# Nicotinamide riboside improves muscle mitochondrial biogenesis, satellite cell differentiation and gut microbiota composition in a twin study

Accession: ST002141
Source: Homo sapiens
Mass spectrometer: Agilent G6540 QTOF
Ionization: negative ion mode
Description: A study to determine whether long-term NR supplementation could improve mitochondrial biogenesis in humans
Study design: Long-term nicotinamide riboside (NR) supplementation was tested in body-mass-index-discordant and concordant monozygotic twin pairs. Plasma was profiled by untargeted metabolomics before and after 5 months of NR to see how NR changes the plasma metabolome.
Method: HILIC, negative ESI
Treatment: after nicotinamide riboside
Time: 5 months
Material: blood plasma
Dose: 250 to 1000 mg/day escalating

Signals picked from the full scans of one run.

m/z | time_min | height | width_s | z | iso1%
482.997 | 10.05 | 1.1e3 | 21 | - | -
338.995 | 10.05 | 1.0e3 | 7 | - | -
539.000 | 10.06 | 9.4e2 | 14 | - | -
639.000 | 10.06 | 9.2e2 | 32 | - | -
376.992 | 10.08 | 1.1e3 | 26 | - | -
551.000 | 10.08 | 9.6e2 | 14 | - | -
368.990 | 10.11 | 1.2e3 | 14 | - | -
422.996 | 10.12 | 1.0e3 | 9 | - | -
314.993 | 10.12 | 9.3e2 | 12 | - | -
274.990 | 10.13 | 1.0e3 | 23 | - | -
356.993 | 10.14 | 1.3e3 | 40 | - | -
338.994 | 10.14 | 1.1e3 | 8 | - | -
454.998 | 10.15 | 1.1e3 | 36 | - | -
436.997 | 10.15 | 9.5e2 | 12 | - | -
318.988 | 10.16 | 1.1e3 | 7 | - | -
651.000 | 10.16 | 1.0e3 | 13 | - | -
426.985 | 10.16 | 9.6e2 | 9 | - | -
500.994 | 10.16 | 9.4e2 | 34 | - | -
488.994 | 10.17 | 1.1e3 | 20 | - | -
382.999 | 10.17 | 1.1e3 | 10 | - | -
412.994 | 10.17 | 1.0e3 | 40 | - | -
386.992 | 10.18 | 1.0e3 | 10 | - | -
324.993 | 10.19 | 1.2e3 | 54 | - | -
334.990 | 10.19 | 1.1e3 | 10 | - | -
336.988 | 10.19 | 9.8e2 | 4 | - | -
423.002 | 10.19 | 9.2e2 | 4 | - | -
394.991 | 10.19 | 9.2e2 | 21 | - | -
472.998 | 10.20 | 1.2e3 | 35 | - | -
641.000 | 10.21 | 1.0e3 | 3 | - | -
502.997 | 10.21 | 9.1e2 | 42 | - | -
318.983 | 10.22 | 1.1e3 | 4 | - | -
520.995 | 10.22 | 9.3e2 | 11 | - | -
400.993 | 10.25 | 9.6e2 | 21 | - | -
336.994 | 10.25 | 9.2e2 | 24 | - | -
450.993 | 10.26 | 1.2e3 | 89 | - | -
452.993 | 10.26 | 9.8e2 | 17 | - | -
396.994 | 10.27 | 1.0e3 | 14 | - | -
384.994 | 10.29 | 1.0e3 | 12 | - | -
572.996 | 10.29 | 1.0e3 | 18 | - | -
546.995 | 10.30 | 1.1e3 | 11 | - | -
180.989 | 10.30 | 1.0e3 | 14 | - | -
630.998 | 10.30 | 9.7e2 | 37 | - | -
662.996 | 10.30 | 9.2e2 | 11 | - | -
180.974 | 10.31 | 1.1e3 | 11 | - | -
358.996 | 10.32 | 1.3e3 | 50 | - | -
300.993 | 10.32 | 1.1e3 | 18 | - | -
268.990 | 10.32 | 1.1e3 | 4 | - | -
542.999 | 10.33 | 9.3e2 | 25 | - | -
538.995 | 10.34 | 9.6e2 | 17 | - | -
483.004 | 10.34 | 9.6e2 | 7 | - | -
462.996 | 10.34 | 9.4e2 | 7 | - | -
408.994 | 10.35 | 1.1e3 | 19 | - | -
532.993 | 10.36 | 1.0e3 | 29 | - | -
440.998 | 10.37 | 1.3e3 | 16 | - | -
344.980 | 10.37 | 1.1e3 | 5 | - | -
382.994 | 10.37 | 1.1e3 | 6 | - | -
376.988 | 10.37 | 1.0e3 | 12 | - | -
314.990 | 10.38 | 1.2e3 | 9 | - | -
226.993 | 10.38 | 9.6e2 | 25 | - | -
362.992 | 10.39 | 9.4e2 | 13 | - | -
388.994 | 10.40 | 9.8e2 | 17 | - | -
650.998 | 10.40 | 9.3e2 | 7 | - | -
470.990 | 10.41 | 1.1e3 | 17 | - | -
394.988 | 10.41 | 1.0e3 | 28 | - | -
430.992 | 10.42 | 1.1e3 | 16 | - | -
436.993 | 10.42 | 9.6e2 | 10 | - | -
404.997 | 10.42 | 9.3e2 | 24 | - | -
506.994 | 10.43 | 9.4e2 | 13 | - | -
102.976 | 10.44 | 1.4e3 | 36 | - | -
180.987 | 10.45 | 1.3e3 | 6 | - | -
414.997 | 10.45 | 1.0e3 | 18 | - | -
368.989 | 10.45 | 1.0e3 | 20 | - | -
230.987 | 10.46 | 1.2e3 | 19 | - | -
519.001 | 10.46 | 1.0e3 | 7 | - | -
341.001 | 10.46 | 9.7e2 | 5 | - | -
306.997 | 10.46 | 9.6e2 | 23 | - | -
344.986 | 10.47 | 1.1e3 | 17 | - | -
512.998 | 10.47 | 1.1e3 | 18 | - | -
180.974 | 10.48 | 1.2e3 | 4 | - | -
505.001 | 10.48 | 1.1e3 | 42 | - | -
420.996 | 10.48 | 1.0e3 | 8 | - | -
256.986 | 10.48 | 9.6e2 | 26 | - | -
390.998 | 10.49 | 1.2e3 | 46 | - | -
667.000 | 10.50 | 9.3e2 | 15 | - | -
514.994 | 10.52 | 9.6e2 | 32 | - | -
719.003 | 10.54 | 1.1e3 | 14 | - | -
476.994 | 10.54 | 1.0e3 | 15 | - | -
448.999 | 10.54 | 9.3e2 | 21 | - | -
350.992 | 10.55 | 1.1e3 | 27 | - | -
633.003 | 10.55 | 1.0e3 | 14 | - | -
324.994 | 10.55 | 9.4e2 | 7 | - | -
422.996 | 10.57 | 9.8e2 | 29 | - | -
482.994 | 10.57 | 9.5e2 | 14 | - | -
643.003 | 10.57 | 9.4e2 | 32 | - | -
618.992 | 10.58 | 1.0e3 | 12 | - | -
510.997 | 10.58 | 9.1e2 | 23 | - | -
500.999 | 10.59 | 1.1e3 | 17 | - | -
676.999 | 10.59 | 1.1e3 | 16 | - | -
400.994 | 10.60 | 1.1e3 | 7 | - | -
464.999 | 10.60 | 1.0e3 | 66 | - | -
